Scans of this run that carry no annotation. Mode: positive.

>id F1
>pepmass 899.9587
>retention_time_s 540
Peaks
mass=899.9590 | RelativeIntensity=100,
mass=117.0913 | RelativeIntensity=2,
mass=896.6178 | RelativeIntensity=2,
mass=525.3529 | RelativeIntensity=2,
mass=880.9412 | RelativeIntensity=2,
mass=896.8600 | RelativeIntensity=2,
mass=467.3120 | RelativeIntensity=1,
mass=583.3939 | RelativeIntensity=1,
mass=175.1318 | RelativeIntensity=1,
mass=496.3305 | RelativeIntensity=1,
mass=612.4128 | RelativeIntensity=1,
mass=670.4619 | RelativeIntensity=1,
mass=554.3672 | RelativeIntensity=1,
mass=438.2917 | RelativeIntensity=1,
mass=880.6123 | RelativeIntensity=1,
mass=554.8674 | RelativeIntensity=1,
mass=641.4374 | RelativeIntensity=1,
mass=186.1242 | RelativeIntensity=1,
mass=853.5867 | RelativeIntensity=1,
mass=612.9200 | RelativeIntensity=1,
mass=896.3523 | RelativeIntensity=1,
mass=233.1757 | RelativeIntensity=1,
mass=99.0803 | RelativeIntensity=1,
mass=875.9391 | RelativeIntensity=1,
mass=895.9490 | RelativeIntensity=1,
mass=880.2808 | RelativeIntensity=1,
mass=881.6063 | RelativeIntensity=1,
mass=897.5980 | RelativeIntensity=1
//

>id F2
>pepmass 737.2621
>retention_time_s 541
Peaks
mass=735.7540 | RelativeIntensity=100,
mass=735.4955 | RelativeIntensity=78,
mass=417.2648 | RelativeIntensity=47,
mass=459.9656 | RelativeIntensity=45,
mass=496.3347 | RelativeIntensity=45,
mass=402.2604 | RelativeIntensity=44,
mass=706.2312 | RelativeIntensity=42,
mass=117.0919 | RelativeIntensity=42,
mass=518.3420 | RelativeIntensity=40,
mass=460.3016 | RelativeIntensity=39,
mass=409.2683 | RelativeIntensity=39,
mass=720.7422 | RelativeIntensity=38,
mass=186.1250 | RelativeIntensity=37,
mass=435.2886 | RelativeIntensity=37,
mass=583.3950 | RelativeIntensity=35,
mass=493.3296 | RelativeIntensity=35,
mass=717.2467 | RelativeIntensity=34,
mass=389.2491 | RelativeIntensity=33,
mass=525.3492 | RelativeIntensity=33,
mass=695.4714 | RelativeIntensity=33,
mass=533.3511 | RelativeIntensity=32,
mass=157.1235 | RelativeIntensity=32,
mass=554.3741 | RelativeIntensity=32,
mass=670.4598 | RelativeIntensity=32,
mass=438.2880 | RelativeIntensity=31,
mass=735.2539 | RelativeIntensity=31,
mass=380.2477 | RelativeIntensity=30,
mass=498.6570 | RelativeIntensity=29
//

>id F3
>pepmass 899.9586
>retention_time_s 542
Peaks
mass=899.9590 | RelativeIntensity=100,
mass=117.0914 | RelativeIntensity=2,
mass=554.3727 | RelativeIntensity=2,
mass=896.6076 | RelativeIntensity=2,
mass=438.2878 | RelativeIntensity=2,
mass=896.8568 | RelativeIntensity=2,
mass=880.2825 | RelativeIntensity=2,
mass=467.3087 | RelativeIntensity=1,
mass=496.3301 | RelativeIntensity=1,
mass=525.3495 | RelativeIntensity=1,
mass=880.6118 | RelativeIntensity=1,
mass=583.8896 | RelativeIntensity=1,
mass=612.4172 | RelativeIntensity=1,
mass=525.8551 | RelativeIntensity=1,
mass=896.3005 | RelativeIntensity=1,
mass=896.3452 | RelativeIntensity=1,
mass=795.5503 | RelativeIntensity=1,
mass=175.1336 | RelativeIntensity=1,
mass=880.9483 | RelativeIntensity=1,
mass=99.0814 | RelativeIntensity=1,
mass=895.9498 | RelativeIntensity=1,
mass=467.8057 | RelativeIntensity=1,
mass=583.3936 | RelativeIntensity=1,
mass=409.2714 | RelativeIntensity=1,
mass=679.4673 | RelativeIntensity=1,
mass=554.8745 | RelativeIntensity=1,
mass=157.1240 | RelativeIntensity=1,
mass=186.1234 | RelativeIntensity=1
//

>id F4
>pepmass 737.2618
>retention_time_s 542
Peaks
mass=735.7505 | RelativeIntensity=100,
mass=735.5015 | RelativeIntensity=71,
mass=409.2665 | RelativeIntensity=65,
mass=583.3932 | RelativeIntensity=62,
mass=467.3105 | RelativeIntensity=61,
mass=117.0910 | RelativeIntensity=56,
mass=479.3188 | RelativeIntensity=48,
mass=438.2875 | RelativeIntensity=46,
mass=496.3301 | RelativeIntensity=45,
mass=417.2649 | RelativeIntensity=42,
mass=435.2859 | RelativeIntensity=41,
mass=612.4189 | RelativeIntensity=39,
mass=717.2382 | RelativeIntensity=36,
mass=460.3029 | RelativeIntensity=36,
mass=233.1765 | RelativeIntensity=34,
mass=525.3500 | RelativeIntensity=33,
mass=474.3135 | RelativeIntensity=33,
mass=678.4590 | RelativeIntensity=32,
mass=717.7402 | RelativeIntensity=30,
mass=389.2519 | RelativeIntensity=30,
mass=504.3261 | RelativeIntensity=30,
mass=402.2617 | RelativeIntensity=29,
mass=518.0080 | RelativeIntensity=29,
mass=498.9959 | RelativeIntensity=29,
mass=498.6624 | RelativeIntensity=28,
mass=186.1245 | RelativeIntensity=28,
mass=720.9960 | RelativeIntensity=28,
mass=641.4366 | RelativeIntensity=28
//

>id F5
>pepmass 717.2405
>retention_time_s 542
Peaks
mass=717.2385 | RelativeIntensity=100,
mass=713.9862 | RelativeIntensity=8,
mass=714.2360 | RelativeIntensity=8,
mass=175.1351 | RelativeIntensity=6,
mass=713.7296 | RelativeIntensity=6,
mass=714.4894 | RelativeIntensity=5,
mass=117.0915 | RelativeIntensity=5,
mass=496.3346 | RelativeIntensity=5,
mass=467.3122 | RelativeIntensity=4,
mass=695.4760 | RelativeIntensity=4,
mass=389.2523 | RelativeIntensity=4,
mass=108.0859 | RelativeIntensity=4,
mass=695.2226 | RelativeIntensity=4,
mass=431.2788 | RelativeIntensity=4,
mass=438.2865 | RelativeIntensity=4,
mass=518.3442 | RelativeIntensity=3,
mass=380.2479 | RelativeIntensity=3,
mass=679.4536 | RelativeIntensity=3,
mass=706.4828 | RelativeIntensity=3,
mass=576.8909 | RelativeIntensity=3,
mass=233.1744 | RelativeIntensity=3,
mass=706.2383 | RelativeIntensity=3,
mass=554.3718 | RelativeIntensity=3,
mass=694.9711 | RelativeIntensity=3,
mass=351.2265 | RelativeIntensity=3,
mass=583.8915 | RelativeIntensity=3,
mass=576.3846 | RelativeIntensity=3,
mass=460.2993 | RelativeIntensity=3
//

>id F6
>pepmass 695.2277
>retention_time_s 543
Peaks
mass=695.2263 | RelativeIntensity=100,
mass=692.2227 | RelativeIntensity=3,
mass=691.9716 | RelativeIntensity=3,
mass=691.7255 | RelativeIntensity=3,
mass=692.4692 | RelativeIntensity=2,
mass=438.2888 | RelativeIntensity=2,
mass=583.3932 | RelativeIntensity=2,
mass=409.2695 | RelativeIntensity=1,
mass=467.3097 | RelativeIntensity=1,
mass=525.3541 | RelativeIntensity=1,
mass=380.2471 | RelativeIntensity=1,
mass=612.4146 | RelativeIntensity=1,
mass=496.3330 | RelativeIntensity=1,
mass=175.1339 | RelativeIntensity=1,
mass=554.3750 | RelativeIntensity=1,
mass=612.9164 | RelativeIntensity=1,
mass=680.4617 | RelativeIntensity=1,
mass=641.9376 | RelativeIntensity=1,
mass=679.4606 | RelativeIntensity=1,
mass=554.8734 | RelativeIntensity=1,
mass=233.1734 | RelativeIntensity=1,
mass=447.2922 | RelativeIntensity=1,
mass=680.7153 | RelativeIntensity=1,
mass=389.2513 | RelativeIntensity=1,
mass=438.7863 | RelativeIntensity=1,
mass=692.8657 | RelativeIntensity=1,
mass=525.8540 | RelativeIntensity=1,
mass=186.1234 | RelativeIntensity=1
//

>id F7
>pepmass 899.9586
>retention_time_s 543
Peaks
mass=899.9575 | RelativeIntensity=100,
mass=896.6082 | RelativeIntensity=3,
mass=175.1341 | RelativeIntensity=2,
mass=438.2886 | RelativeIntensity=2,
mass=554.3714 | RelativeIntensity=2,
mass=612.4154 | RelativeIntensity=2,
mass=896.8547 | RelativeIntensity=2,
mass=525.3521 | RelativeIntensity=2,
mass=117.0916 | RelativeIntensity=2,
mass=880.2736 | RelativeIntensity=2,
mass=583.3868 | RelativeIntensity=2,
mass=896.3446 | RelativeIntensity=1,
mass=496.3312 | RelativeIntensity=1,
mass=467.3118 | RelativeIntensity=1,
mass=233.1757 | RelativeIntensity=1,
mass=496.8272 | RelativeIntensity=1,
mass=583.8969 | RelativeIntensity=1,
mass=670.4562 | RelativeIntensity=1,
mass=795.5468 | RelativeIntensity=1,
mass=186.1225 | RelativeIntensity=1,
mass=853.5889 | RelativeIntensity=1,
mass=554.8712 | RelativeIntensity=1,
mass=881.2781 | RelativeIntensity=1,
mass=99.0829 | RelativeIntensity=1,
mass=157.1241 | RelativeIntensity=1,
mass=467.8124 | RelativeIntensity=1,
mass=896.1028 | RelativeIntensity=1,
mass=897.1110 | RelativeIntensity=1
//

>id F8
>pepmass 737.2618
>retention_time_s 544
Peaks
mass=735.7522 | RelativeIntensity=100,
mass=735.5039 | RelativeIntensity=86,
mass=438.2878 | RelativeIntensity=53,
mass=459.9672 | RelativeIntensity=51,
mass=409.2684 | RelativeIntensity=49,
mass=421.2738 | RelativeIntensity=47,
mass=525.3517 | RelativeIntensity=46,
mass=583.3942 | RelativeIntensity=41,
mass=435.2892 | RelativeIntensity=40,
mass=175.1326 | RelativeIntensity=39,
mass=496.3353 | RelativeIntensity=38,
mass=117.0913 | RelativeIntensity=38,
mass=417.2633 | RelativeIntensity=37,
mass=706.4893 | RelativeIntensity=35,
mass=380.2481 | RelativeIntensity=33,
mass=498.6640 | RelativeIntensity=33,
mass=454.9666 | RelativeIntensity=32,
mass=446.2860 | RelativeIntensity=31,
mass=157.1221 | RelativeIntensity=31,
mass=518.0063 | RelativeIntensity=31,
mass=717.2411 | RelativeIntensity=30,
mass=591.3931 | RelativeIntensity=30,
mass=460.3017 | RelativeIntensity=30,
mass=99.0811 | RelativeIntensity=29,
mass=518.3425 | RelativeIntensity=28,
mass=498.9942 | RelativeIntensity=28,
mass=447.2953 | RelativeIntensity=28,
mass=467.8087 | RelativeIntensity=28
//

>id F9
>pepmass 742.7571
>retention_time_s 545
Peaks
mass=742.7568 | RelativeIntensity=100,
mass=739.4992 | RelativeIntensity=3,
mass=739.2535 | RelativeIntensity=3,
mass=739.7532 | RelativeIntensity=2,
mass=583.3923 | RelativeIntensity=1,
mass=409.2701 | RelativeIntensity=1,
mass=728.4979 | RelativeIntensity=1,
mass=706.2317 | RelativeIntensity=1,
mass=525.3537 | RelativeIntensity=1,
mass=496.3316 | RelativeIntensity=1,
mass=117.0910 | RelativeIntensity=1,
mass=727.9945 | RelativeIntensity=1,
mass=554.3699 | RelativeIntensity=1,
mass=740.0087 | RelativeIntensity=1,
mass=740.2534 | RelativeIntensity=1,
mass=612.4156 | RelativeIntensity=1,
mass=438.2892 | RelativeIntensity=1,
mass=467.3101 | RelativeIntensity=1,
mass=175.1331 | RelativeIntensity=1,
mass=728.2464 | RelativeIntensity=1,
mass=731.7495 | RelativeIntensity=1,
mass=670.4539 | RelativeIntensity=1,
mass=641.4332 | RelativeIntensity=1,
mass=233.1766 | RelativeIntensity=1,
mass=591.3903 | RelativeIntensity=1,
mass=475.2991 | RelativeIntensity=1,
mass=706.4781 | RelativeIntensity=1,
mass=738.9972 | RelativeIntensity=1
//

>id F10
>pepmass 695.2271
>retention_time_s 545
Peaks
mass=695.2263 | RelativeIntensity=100,
mass=691.7232 | RelativeIntensity=3,
mass=691.9708 | RelativeIntensity=3,
mass=692.2237 | RelativeIntensity=2,
mass=525.3478 | RelativeIntensity=2,
mass=467.3094 | RelativeIntensity=1,
mass=692.4703 | RelativeIntensity=1,
mass=554.3716 | RelativeIntensity=1,
mass=583.3917 | RelativeIntensity=1,
mass=438.2897 | RelativeIntensity=1,
mass=496.3290 | RelativeIntensity=1,
mass=380.2459 | RelativeIntensity=1,
mass=680.7164 | RelativeIntensity=1,
mass=409.2682 | RelativeIntensity=1,
mass=117.0919 | RelativeIntensity=1,
mass=680.4681 | RelativeIntensity=1,
mass=612.4139 | RelativeIntensity=1,
mass=525.8548 | RelativeIntensity=1,
mass=175.1330 | RelativeIntensity=1,
mass=612.9152 | RelativeIntensity=1,
mass=583.8959 | RelativeIntensity=1,
mass=415.9359 | RelativeIntensity=1,
mass=679.4625 | RelativeIntensity=1,
mass=467.8133 | RelativeIntensity=1,
mass=371.2441 | RelativeIntensity=1,
mass=680.9654 | RelativeIntensity=1,
mass=554.8746 | RelativeIntensity=1,
mass=473.9807 | RelativeIntensity=1
//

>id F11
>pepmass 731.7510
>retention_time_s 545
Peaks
mass=731.7504 | RelativeIntensity=100,
mass=728.7448 | RelativeIntensity=7,
mass=728.4977 | RelativeIntensity=7,
mass=728.2463 | RelativeIntensity=7,
mass=728.9984 | RelativeIntensity=3,
mass=717.2388 | RelativeIntensity=2,
mass=117.0917 | RelativeIntensity=2,
mass=729.2514 | RelativeIntensity=2,
mass=695.2228 | RelativeIntensity=1,
mass=717.4881 | RelativeIntensity=1,
mass=717.7468 | RelativeIntensity=1,
mass=496.3325 | RelativeIntensity=1,
mass=467.3068 | RelativeIntensity=1,
mass=727.9930 | RelativeIntensity=1,
mass=716.9885 | RelativeIntensity=1,
mass=409.2704 | RelativeIntensity=1,
mass=215.1474 | RelativeIntensity=1,
mass=525.3517 | RelativeIntensity=1,
mass=554.3712 | RelativeIntensity=1,
mass=409.7716 | RelativeIntensity=1,
mass=175.1326 | RelativeIntensity=1,
mass=612.4122 | RelativeIntensity=1,
mass=641.4348 | RelativeIntensity=1,
mass=729.4940 | RelativeIntensity=1,
mass=695.4791 | RelativeIntensity=1,
mass=482.3142 | RelativeIntensity=1,
mass=670.4561 | RelativeIntensity=1,
mass=429.2841 | RelativeIntensity=1
//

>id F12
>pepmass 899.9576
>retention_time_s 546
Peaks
mass=899.9583 | RelativeIntensity=100,
mass=117.0913 | RelativeIntensity=3,
mass=896.6135 | RelativeIntensity=2,
mass=896.8553 | RelativeIntensity=2,
mass=896.3496 | RelativeIntensity=2,
mass=554.3732 | RelativeIntensity=2,
mass=496.3317 | RelativeIntensity=2,
mass=880.6167 | RelativeIntensity=2,
mass=438.2862 | RelativeIntensity=1,
mass=115.0757 | RelativeIntensity=1,
mass=175.1352 | RelativeIntensity=1,
mass=467.3094 | RelativeIntensity=1,
mass=897.0980 | RelativeIntensity=1,
mass=233.1733 | RelativeIntensity=1,
mass=880.2868 | RelativeIntensity=1,
mass=612.4166 | RelativeIntensity=1,
mass=896.0988 | RelativeIntensity=1,
mass=641.4278 | RelativeIntensity=1,
mass=896.2907 | RelativeIntensity=1,
mass=853.5870 | RelativeIntensity=1,
mass=525.3469 | RelativeIntensity=1,
mass=525.8489 | RelativeIntensity=1,
mass=409.2664 | RelativeIntensity=1,
mass=795.5455 | RelativeIntensity=1,
mass=885.3445 | RelativeIntensity=1,
mass=99.0799 | RelativeIntensity=1,
mass=496.8288 | RelativeIntensity=1,
mass=583.3914 | RelativeIntensity=1
//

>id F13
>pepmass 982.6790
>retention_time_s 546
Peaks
mass=982.6793 | RelativeIntensity=100,
mass=933.9808 | RelativeIntensity=3,
mass=918.9698 | RelativeIntensity=3,
mass=919.3054 | RelativeIntensity=3,
mass=919.6343 | RelativeIntensity=2,
mass=117.0915 | RelativeIntensity=2,
mass=99.0813 | RelativeIntensity=2,
mass=934.3135 | RelativeIntensity=2,
mass=496.3284 | RelativeIntensity=1,
mass=934.9835 | RelativeIntensity=1,
mass=175.1344 | RelativeIntensity=1,
mass=933.6510 | RelativeIntensity=1,
mass=562.3693 | RelativeIntensity=1,
mass=612.4155 | RelativeIntensity=1,
mass=963.0002 | RelativeIntensity=1,
mass=554.3685 | RelativeIntensity=1,
mass=678.4480 | RelativeIntensity=1,
mass=598.4109 | RelativeIntensity=1,
mass=934.6486 | RelativeIntensity=1,
mass=533.3508 | RelativeIntensity=1,
mass=929.3091 | RelativeIntensity=1,
mass=467.3107 | RelativeIntensity=1,
mass=101.0956 | RelativeIntensity=1,
mass=649.4391 | RelativeIntensity=1,
mass=649.9271 | RelativeIntensity=1,
mass=978.6772 | RelativeIntensity=1,
mass=967.6823 | RelativeIntensity=1,
mass=621.4111 | RelativeIntensity=1
//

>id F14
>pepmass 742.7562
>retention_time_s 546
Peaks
mass=742.7568 | RelativeIntensity=100,
mass=739.5014 | RelativeIntensity=4,
mass=739.2526 | RelativeIntensity=3,
mass=739.7556 | RelativeIntensity=2,
mass=740.0049 | RelativeIntensity=1,
mass=728.2456 | RelativeIntensity=1,
mass=467.3105 | RelativeIntensity=1,
mass=438.2874 | RelativeIntensity=1,
mass=409.2705 | RelativeIntensity=1,
mass=728.4920 | RelativeIntensity=1,
mass=554.3745 | RelativeIntensity=1,
mass=706.4805 | RelativeIntensity=1,
mass=380.2475 | RelativeIntensity=1,
mass=706.2352 | RelativeIntensity=1,
mass=731.7527 | RelativeIntensity=1,
mass=496.3287 | RelativeIntensity=1,
mass=727.9946 | RelativeIntensity=1,
mass=737.5016 | RelativeIntensity=1,
mass=175.1338 | RelativeIntensity=1,
mass=117.0909 | RelativeIntensity=1,
mass=739.0065 | RelativeIntensity=1,
mass=732.0038 | RelativeIntensity=1,
mass=554.8704 | RelativeIntensity=1,
mass=731.5004 | RelativeIntensity=1,
mass=525.3482 | RelativeIntensity=1,
mass=446.2890 | RelativeIntensity=1,
mass=612.4193 | RelativeIntensity=1,
mass=460.2993 | RelativeIntensity=1
//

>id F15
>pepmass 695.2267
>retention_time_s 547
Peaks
mass=695.2260 | RelativeIntensity=100,
mass=691.9734 | RelativeIntensity=3,
mass=691.7216 | RelativeIntensity=3,
mass=692.2222 | RelativeIntensity=2,
mass=692.4688 | RelativeIntensity=2,
mass=496.3295 | RelativeIntensity=1,
mass=680.7183 | RelativeIntensity=1,
mass=680.4664 | RelativeIntensity=1,
mass=409.2672 | RelativeIntensity=1,
mass=438.2884 | RelativeIntensity=1,
mass=554.3718 | RelativeIntensity=1,
mass=583.3882 | RelativeIntensity=1,
mass=380.2448 | RelativeIntensity=1,
mass=525.3548 | RelativeIntensity=1,
mass=117.0915 | RelativeIntensity=1,
mass=467.3089 | RelativeIntensity=1,
mass=554.8749 | RelativeIntensity=1,
mass=692.6604 | RelativeIntensity=1,
mass=435.2876 | RelativeIntensity=1,
mass=447.2920 | RelativeIntensity=1,
mass=612.4106 | RelativeIntensity=1,
mass=692.8617 | RelativeIntensity=1,
mass=680.9639 | RelativeIntensity=1,
mass=525.8514 | RelativeIntensity=1,
mass=505.3322 | RelativeIntensity=1,
mass=467.8129 | RelativeIntensity=1,
mass=496.8363 | RelativeIntensity=1,
mass=692.7245 | RelativeIntensity=1
//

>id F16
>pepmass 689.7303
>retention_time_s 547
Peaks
mass=409.2675 | RelativeIntensity=100,
mass=438.2872 | RelativeIntensity=87,
mass=435.2891 | RelativeIntensity=81,
mass=415.9398 | RelativeIntensity=80,
mass=380.2471 | RelativeIntensity=77,
mass=525.3492 | RelativeIntensity=73,
mass=688.2186 | RelativeIntensity=69,
mass=554.3718 | RelativeIntensity=68,
mass=467.3076 | RelativeIntensity=64,
mass=416.2758 | RelativeIntensity=58,
mass=496.3287 | RelativeIntensity=58,
mass=117.0912 | RelativeIntensity=53,
mass=473.9815 | RelativeIntensity=50,
mass=583.3911 | RelativeIntensity=49,
mass=186.1233 | RelativeIntensity=45,
mass=389.2510 | RelativeIntensity=45,
mass=687.9649 | RelativeIntensity=44,
mass=447.2932 | RelativeIntensity=42,
mass=371.2426 | RelativeIntensity=41,
mass=583.8942 | RelativeIntensity=39,
mass=396.9265 | RelativeIntensity=38,
mass=496.8335 | RelativeIntensity=38,
mass=487.3271 | RelativeIntensity=38,
mass=612.9152 | RelativeIntensity=37,
mass=493.3300 | RelativeIntensity=37,
mass=313.1986 | RelativeIntensity=36,
mass=175.1335 | RelativeIntensity=36,
mass=409.7700 | RelativeIntensity=36
//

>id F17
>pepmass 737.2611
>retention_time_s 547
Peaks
mass=735.7487 | RelativeIntensity=100,
mass=735.4980 | RelativeIntensity=73,
mass=720.7414 | RelativeIntensity=53,
mass=438.2881 | RelativeIntensity=48,
mass=717.4884 | RelativeIntensity=45,
mass=421.2705 | RelativeIntensity=44,
mass=460.2998 | RelativeIntensity=43,
mass=706.2307 | RelativeIntensity=40,
mass=117.0922 | RelativeIntensity=40,
mass=496.3296 | RelativeIntensity=39,
mass=525.3506 | RelativeIntensity=39,
mass=467.3041 | RelativeIntensity=37,
mass=409.2654 | RelativeIntensity=37,
mass=583.3948 | RelativeIntensity=36,
mass=706.4817 | RelativeIntensity=36,
mass=720.9942 | RelativeIntensity=35,
mass=402.2588 | RelativeIntensity=35,
mass=388.2452 | RelativeIntensity=34,
mass=612.4144 | RelativeIntensity=34,
mass=504.3276 | RelativeIntensity=33,
mass=498.6624 | RelativeIntensity=33,
mass=474.3175 | RelativeIntensity=33,
mass=417.2644 | RelativeIntensity=33,
mass=735.2531 | RelativeIntensity=33,
mass=720.4844 | RelativeIntensity=32,
mass=175.1331 | RelativeIntensity=32,
mass=717.2383 | RelativeIntensity=31,
mass=380.2508 | RelativeIntensity=30
//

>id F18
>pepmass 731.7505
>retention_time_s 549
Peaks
mass=731.7495 | RelativeIntensity=100,
mass=728.7473 | RelativeIntensity=7,
mass=728.2446 | RelativeIntensity=6,
mass=728.4956 | RelativeIntensity=6,
mass=728.9969 | RelativeIntensity=3,
mass=717.2386 | RelativeIntensity=3,
mass=717.4888 | RelativeIntensity=3,
mass=729.2487 | RelativeIntensity=2,
mass=695.2281 | RelativeIntensity=2,
mass=695.4774 | RelativeIntensity=2,
mass=717.7411 | RelativeIntensity=1,
mass=117.0913 | RelativeIntensity=1,
mass=438.2845 | RelativeIntensity=1,
mass=409.2650 | RelativeIntensity=1,
mass=694.9741 | RelativeIntensity=1,
mass=716.9924 | RelativeIntensity=1,
mass=186.1236 | RelativeIntensity=1,
mass=511.3354 | RelativeIntensity=1,
mass=175.1343 | RelativeIntensity=1,
mass=233.1748 | RelativeIntensity=1,
mass=583.3909 | RelativeIntensity=1,
mass=525.3510 | RelativeIntensity=1,
mass=727.9936 | RelativeIntensity=1,
mass=713.9856 | RelativeIntensity=1,
mass=496.3309 | RelativeIntensity=1,
mass=467.3053 | RelativeIntensity=1,
mass=717.9944 | RelativeIntensity=1,
mass=554.3676 | RelativeIntensity=1
//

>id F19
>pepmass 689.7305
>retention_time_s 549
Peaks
mass=496.3322 | RelativeIntensity=100,
mass=409.2684 | RelativeIntensity=97,
mass=380.2467 | RelativeIntensity=95,
mass=438.2895 | RelativeIntensity=90,
mass=435.2873 | RelativeIntensity=85,
mass=467.3100 | RelativeIntensity=75,
mass=688.2184 | RelativeIntensity=70,
mass=525.3514 | RelativeIntensity=66,
mass=447.2914 | RelativeIntensity=65,
mass=473.9817 | RelativeIntensity=63,
mass=454.9683 | RelativeIntensity=59,
mass=415.9402 | RelativeIntensity=59,
mass=186.1253 | RelativeIntensity=57,
mass=554.3705 | RelativeIntensity=57,
mass=377.2445 | RelativeIntensity=56,
mass=583.3918 | RelativeIntensity=54,
mass=612.4146 | RelativeIntensity=54,
mass=175.1333 | RelativeIntensity=52,
mass=117.0918 | RelativeIntensity=51,
mass=474.3139 | RelativeIntensity=50,
mass=380.7507 | RelativeIntensity=50,
mass=351.2258 | RelativeIntensity=48,
mass=371.2404 | RelativeIntensity=46,
mass=493.3325 | RelativeIntensity=46,
mass=641.4372 | RelativeIntensity=46,
mass=679.4587 | RelativeIntensity=43,
mass=429.2845 | RelativeIntensity=43,
mass=396.9275 | RelativeIntensity=43
//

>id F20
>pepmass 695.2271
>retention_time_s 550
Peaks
mass=695.2263 | RelativeIntensity=100,
mass=691.9734 | RelativeIntensity=3,
mass=692.2239 | RelativeIntensity=2,
mass=691.7231 | RelativeIntensity=2,
mass=680.7162 | RelativeIntensity=2,
mass=692.4686 | RelativeIntensity=2,
mass=467.3102 | RelativeIntensity=1,
mass=680.4630 | RelativeIntensity=1,
mass=680.9679 | RelativeIntensity=1,
mass=438.2885 | RelativeIntensity=1,
mass=496.3295 | RelativeIntensity=1,
mass=525.3502 | RelativeIntensity=1,
mass=117.0919 | RelativeIntensity=1,
mass=692.6646 | RelativeIntensity=1,
mass=692.7187 | RelativeIntensity=1,
mass=693.0642 | RelativeIntensity=1,
mass=409.2657 | RelativeIntensity=1,
mass=670.4613 | RelativeIntensity=1,
mass=583.3925 | RelativeIntensity=1,
mass=681.2141 | RelativeIntensity=1,
mass=692.8621 | RelativeIntensity=1,
mass=175.1343 | RelativeIntensity=1,
mass=380.2480 | RelativeIntensity=1,
mass=554.3740 | RelativeIntensity=1,
mass=554.8715 | RelativeIntensity=1,
mass=525.8542 | RelativeIntensity=1,
mass=583.8962 | RelativeIntensity=1,
mass=435.2861 | RelativeIntensity=1
//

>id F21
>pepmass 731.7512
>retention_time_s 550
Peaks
mass=731.7501 | RelativeIntensity=100,
mass=728.4993 | RelativeIntensity=6,
mass=728.7482 | RelativeIntensity=6,
mass=728.2453 | RelativeIntensity=6,
mass=728.9976 | RelativeIntensity=3,
mass=695.4791 | RelativeIntensity=3,
mass=717.4868 | RelativeIntensity=3,
mass=716.9897 | RelativeIntensity=3,
mass=695.2255 | RelativeIntensity=3,
mass=717.2407 | RelativeIntensity=2,
mass=695.7233 | RelativeIntensity=2,
mass=694.9733 | RelativeIntensity=2,
mass=729.2456 | RelativeIntensity=1,
mass=717.7443 | RelativeIntensity=1,
mass=117.0909 | RelativeIntensity=1,
mass=583.3942 | RelativeIntensity=1,
mass=525.3506 | RelativeIntensity=1,
mass=175.1328 | RelativeIntensity=1,
mass=727.9960 | RelativeIntensity=1,
mass=438.2902 | RelativeIntensity=1,
mass=729.4998 | RelativeIntensity=1,
mass=554.8725 | RelativeIntensity=1,
mass=496.3327 | RelativeIntensity=1,
mass=409.2656 | RelativeIntensity=1,
mass=717.9889 | RelativeIntensity=1,
mass=467.3064 | RelativeIntensity=1,
mass=380.2462 | RelativeIntensity=1,
mass=695.9805 | RelativeIntensity=1
//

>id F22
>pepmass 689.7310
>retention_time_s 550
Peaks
mass=409.2670 | RelativeIntensity=100,
mass=438.2877 | RelativeIntensity=97,
mass=380.2468 | RelativeIntensity=85,
mass=554.3715 | RelativeIntensity=77,
mass=612.4139 | RelativeIntensity=74,
mass=688.2218 | RelativeIntensity=73,
mass=473.9818 | RelativeIntensity=72,
mass=467.3130 | RelativeIntensity=69,
mass=415.9371 | RelativeIntensity=68,
mass=435.2867 | RelativeIntensity=68,
mass=525.3497 | RelativeIntensity=66,
mass=496.3320 | RelativeIntensity=66,
mass=493.3301 | RelativeIntensity=65,
mass=351.2262 | RelativeIntensity=62,
mass=687.9691 | RelativeIntensity=59,
mass=215.1448 | RelativeIntensity=52,
mass=186.1243 | RelativeIntensity=50,
mass=409.7696 | RelativeIntensity=50,
mass=583.3964 | RelativeIntensity=49,
mass=447.2932 | RelativeIntensity=49,
mass=117.0913 | RelativeIntensity=49,
mass=389.2507 | RelativeIntensity=48,
mass=454.9663 | RelativeIntensity=48,
mass=416.2745 | RelativeIntensity=48,
mass=377.2453 | RelativeIntensity=44,
mass=641.4343 | RelativeIntensity=44,
mass=493.6615 | RelativeIntensity=42,
mass=474.3145 | RelativeIntensity=41
//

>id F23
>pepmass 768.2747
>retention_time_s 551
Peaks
mass=768.2740 | RelativeIntensity=100,
mass=753.7640 | RelativeIntensity=39,
mass=765.0204 | RelativeIntensity=34,
mass=754.0126 | RelativeIntensity=31,
mass=765.2709 | RelativeIntensity=31,
mass=764.7715 | RelativeIntensity=30,
mass=754.2618 | RelativeIntensity=21,
mass=753.5126 | RelativeIntensity=21,
mass=765.5195 | RelativeIntensity=18,
mass=765.7729 | RelativeIntensity=10,
mass=731.7484 | RelativeIntensity=9,
mass=754.5150 | RelativeIntensity=7,
mass=732.0020 | RelativeIntensity=7,
mass=766.0222 | RelativeIntensity=7,
mass=754.7626 | RelativeIntensity=6,
mass=764.5204 | RelativeIntensity=6,
mass=226.9513 | RelativeIntensity=4,
mass=731.4946 | RelativeIntensity=4,
mass=750.2585 | RelativeIntensity=3,
mass=750.7547 | RelativeIntensity=3,
mass=175.1329 | RelativeIntensity=3,
mass=732.4971 | RelativeIntensity=3,
mass=732.2537 | RelativeIntensity=3,
mass=750.0070 | RelativeIntensity=3,
mass=750.5039 | RelativeIntensity=3,
mass=117.0921 | RelativeIntensity=3,
mass=732.7531 | RelativeIntensity=3,
mass=751.0111 | RelativeIntensity=2
//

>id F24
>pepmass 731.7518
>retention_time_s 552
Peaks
mass=731.7509 | RelativeIntensity=100,
mass=728.2463 | RelativeIntensity=6,
mass=728.7479 | RelativeIntensity=5,
mass=695.2260 | RelativeIntensity=5,
mass=695.4802 | RelativeIntensity=5,
mass=728.4984 | RelativeIntensity=4,
mass=717.4917 | RelativeIntensity=4,
mass=717.2382 | RelativeIntensity=3,
mass=716.9902 | RelativeIntensity=3,
mass=717.7451 | RelativeIntensity=3,
mass=728.9979 | RelativeIntensity=3,
mass=694.9739 | RelativeIntensity=2,
mass=695.7264 | RelativeIntensity=2,
mass=717.9877 | RelativeIntensity=2,
mass=713.7354 | RelativeIntensity=1,
mass=713.9885 | RelativeIntensity=1,
mass=695.9753 | RelativeIntensity=1,
mass=727.9954 | RelativeIntensity=1,
mass=226.9532 | RelativeIntensity=1,
mass=729.2436 | RelativeIntensity=1,
mass=713.4813 | RelativeIntensity=1,
mass=729.4980 | RelativeIntensity=1,
mass=175.1356 | RelativeIntensity=1,
mass=233.1774 | RelativeIntensity=1,
mass=721.8801 | RelativeIntensity=1,
mass=583.3925 | RelativeIntensity=1,
mass=714.2300 | RelativeIntensity=1
//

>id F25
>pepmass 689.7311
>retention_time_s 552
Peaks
mass=380.2462 | RelativeIntensity=100,
mass=409.2662 | RelativeIntensity=93,
mass=415.9397 | RelativeIntensity=87,
mass=438.2912 | RelativeIntensity=86,
mass=435.2886 | RelativeIntensity=75,
mass=688.2192 | RelativeIntensity=69,
mass=467.3073 | RelativeIntensity=64,
mass=496.3283 | RelativeIntensity=62,
mass=583.3945 | RelativeIntensity=58,
mass=554.3718 | RelativeIntensity=57,
mass=117.0910 | RelativeIntensity=55,
mass=687.9648 | RelativeIntensity=55,
mass=525.3518 | RelativeIntensity=52,
mass=454.9690 | RelativeIntensity=52,
mass=612.4193 | RelativeIntensity=50,
mass=416.2738 | RelativeIntensity=48,
mass=493.3297 | RelativeIntensity=48,
mass=389.2526 | RelativeIntensity=46,
mass=473.9808 | RelativeIntensity=46,
mass=447.2932 | RelativeIntensity=44,
mass=186.1237 | RelativeIntensity=42,
mass=351.2250 | RelativeIntensity=42,
mass=493.6643 | RelativeIntensity=41,
mass=409.7704 | RelativeIntensity=38,
mass=226.9510 | RelativeIntensity=37,
mass=377.2444 | RelativeIntensity=37,
mass=584.3992 | RelativeIntensity=34,
mass=583.8923 | RelativeIntensity=34
//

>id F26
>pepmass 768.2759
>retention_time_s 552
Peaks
mass=768.2742 | RelativeIntensity=100,
mass=753.7642 | RelativeIntensity=54,
mass=754.0146 | RelativeIntensity=43,
mass=226.9525 | RelativeIntensity=36,
mass=753.5131 | RelativeIntensity=35,
mass=764.7695 | RelativeIntensity=35,
mass=765.0212 | RelativeIntensity=34,
mass=765.2704 | RelativeIntensity=31,
mass=754.2626 | RelativeIntensity=27,
mass=731.7524 | RelativeIntensity=19,
mass=731.9996 | RelativeIntensity=18,
mass=765.5223 | RelativeIntensity=17,
mass=754.5120 | RelativeIntensity=15,
mass=362.9262 | RelativeIntensity=13,
mass=732.2559 | RelativeIntensity=12,
mass=731.5021 | RelativeIntensity=11,
mass=430.9138 | RelativeIntensity=11,
mass=732.4995 | RelativeIntensity=9,
mass=765.7734 | RelativeIntensity=9,
mass=750.5058 | RelativeIntensity=6,
mass=764.5255 | RelativeIntensity=6,
mass=750.0127 | RelativeIntensity=5,
mass=732.7555 | RelativeIntensity=4,
mass=750.7566 | RelativeIntensity=4,
mass=751.0131 | RelativeIntensity=4,
mass=766.0186 | RelativeIntensity=4,
mass=754.7666 | RelativeIntensity=4,
mass=750.2596 | RelativeIntensity=4
//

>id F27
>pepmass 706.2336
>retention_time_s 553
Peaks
mass=706.2336 | RelativeIntensity=100,
mass=226.9523 | RelativeIntensity=8,
mass=703.2280 | RelativeIntensity=3,
mass=691.7231 | RelativeIntensity=2,
mass=362.9263 | RelativeIntensity=2,
mass=702.9780 | RelativeIntensity=2,
mass=691.9714 | RelativeIntensity=2,
mass=702.7267 | RelativeIntensity=2,
mass=691.4724 | RelativeIntensity=2,
mass=703.4846 | RelativeIntensity=1,
mass=158.9650 | RelativeIntensity=1,
mass=430.9103 | RelativeIntensity=1,
mass=692.4672 | RelativeIntensity=1,
mass=692.6568 | RelativeIntensity=1,
mass=692.2214 | RelativeIntensity=1,
mass=688.2183 | RelativeIntensity=1,
mass=704.4782 | RelativeIntensity=1,
mass=688.4614 | RelativeIntensity=1,
mass=704.2712 | RelativeIntensity=1,
mass=695.2213 | RelativeIntensity=1,
mass=438.2839 | RelativeIntensity=1,
mass=694.9786 | RelativeIntensity=1,
mass=496.3307 | RelativeIntensity=1,
mass=688.7300 | RelativeIntensity=1,
mass=704.0632 | RelativeIntensity=1,
mass=409.2671 | RelativeIntensity=1,
mass=467.3081 | RelativeIntensity=1
//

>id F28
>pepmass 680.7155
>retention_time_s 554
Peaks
mass=680.7176 | RelativeIntensity=100,
mass=677.4623 | RelativeIntensity=7,
mass=226.9542 | RelativeIntensity=7,
mass=677.2133 | RelativeIntensity=5,
mass=666.2042 | RelativeIntensity=5,
mass=677.7064 | RelativeIntensity=3,
mass=554.3786 | RelativeIntensity=3,
mass=108.0865 | RelativeIntensity=3,
mass=409.2706 | RelativeIntensity=3,
mass=662.6950 | RelativeIntensity=2,
mass=666.7040 | RelativeIntensity=2,
mass=666.4578 | RelativeIntensity=2,
mass=456.8437 | RelativeIntensity=2,
mass=666.0587 | RelativeIntensity=2,
mass=524.8328 | RelativeIntensity=2,
mass=467.3045 | RelativeIntensity=2,
mass=554.8789 | RelativeIntensity=2,
mass=388.8488 | RelativeIntensity=2,
mass=496.8335 | RelativeIntensity=2,
mass=641.9406 | RelativeIntensity=2,
mass=158.9673 | RelativeIntensity=2,
mass=665.9720 | RelativeIntensity=2,
mass=678.2206 | RelativeIntensity=2,
mass=677.9720 | RelativeIntensity=2,
mass=612.9156 | RelativeIntensity=1,
mass=678.4893 | RelativeIntensity=1,
mass=157.1219 | RelativeIntensity=1,
mass=636.8127 | RelativeIntensity=1
//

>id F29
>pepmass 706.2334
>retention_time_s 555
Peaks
mass=706.2332 | RelativeIntensity=100,
mass=226.9514 | RelativeIntensity=29,
mass=362.9276 | RelativeIntensity=7,
mass=158.9639 | RelativeIntensity=5,
mass=430.9111 | RelativeIntensity=5,
mass=702.7293 | RelativeIntensity=4,
mass=691.7278 | RelativeIntensity=4,
mass=691.4677 | RelativeIntensity=4,
mass=227.9572 | RelativeIntensity=3,
mass=691.9730 | RelativeIntensity=3,
mass=688.2164 | RelativeIntensity=3,
mass=90.9781 | RelativeIntensity=2,
mass=363.9327 | RelativeIntensity=2,
mass=704.0745 | RelativeIntensity=2,
mass=294.9384 | RelativeIntensity=2,
mass=435.2891 | RelativeIntensity=2,
mass=692.2550 | RelativeIntensity=2,
mass=702.9815 | RelativeIntensity=1,
mass=438.2866 | RelativeIntensity=1,
mass=703.2258 | RelativeIntensity=1,
mass=687.9614 | RelativeIntensity=1,
mass=605.4090 | RelativeIntensity=1
//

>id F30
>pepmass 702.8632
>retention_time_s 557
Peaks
mass=226.9527 | RelativeIntensity=100,
mass=158.9630 | RelativeIntensity=21,
mass=362.9282 | RelativeIntensity=16,
mass=467.8142 | RelativeIntensity=13,
mass=90.9780 | RelativeIntensity=12,
mass=409.7608 | RelativeIntensity=11,
mass=641.4293 | RelativeIntensity=11,
mass=215.1474 | RelativeIntensity=8,
mass=467.3134 | RelativeIntensity=8,
mass=371.2370 | RelativeIntensity=8,
mass=117.0889 | RelativeIntensity=8,
mass=460.2976 | RelativeIntensity=7,
mass=525.3523 | RelativeIntensity=7,
mass=438.2923 | RelativeIntensity=7,
mass=634.4222 | RelativeIntensity=7,
mass=175.1339 | RelativeIntensity=6,
mass=547.3688 | RelativeIntensity=6,
mass=373.2343 | RelativeIntensity=6,
mass=430.9165 | RelativeIntensity=6,
mass=663.4538 | RelativeIntensity=6,
mass=233.1803 | RelativeIntensity=6,
mass=692.4692 | RelativeIntensity=6,
mass=525.8518 | RelativeIntensity=5,
mass=313.2025 | RelativeIntensity=5,
mass=679.4600 | RelativeIntensity=5,
mass=621.4276 | RelativeIntensity=5,
mass=99.0806 | RelativeIntensity=5,
mass=449.9716 | RelativeIntensity=5
//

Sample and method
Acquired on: impact HD
Run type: blank
Project: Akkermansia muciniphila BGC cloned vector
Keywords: Gut microbiome, Akkermansia muciniphila
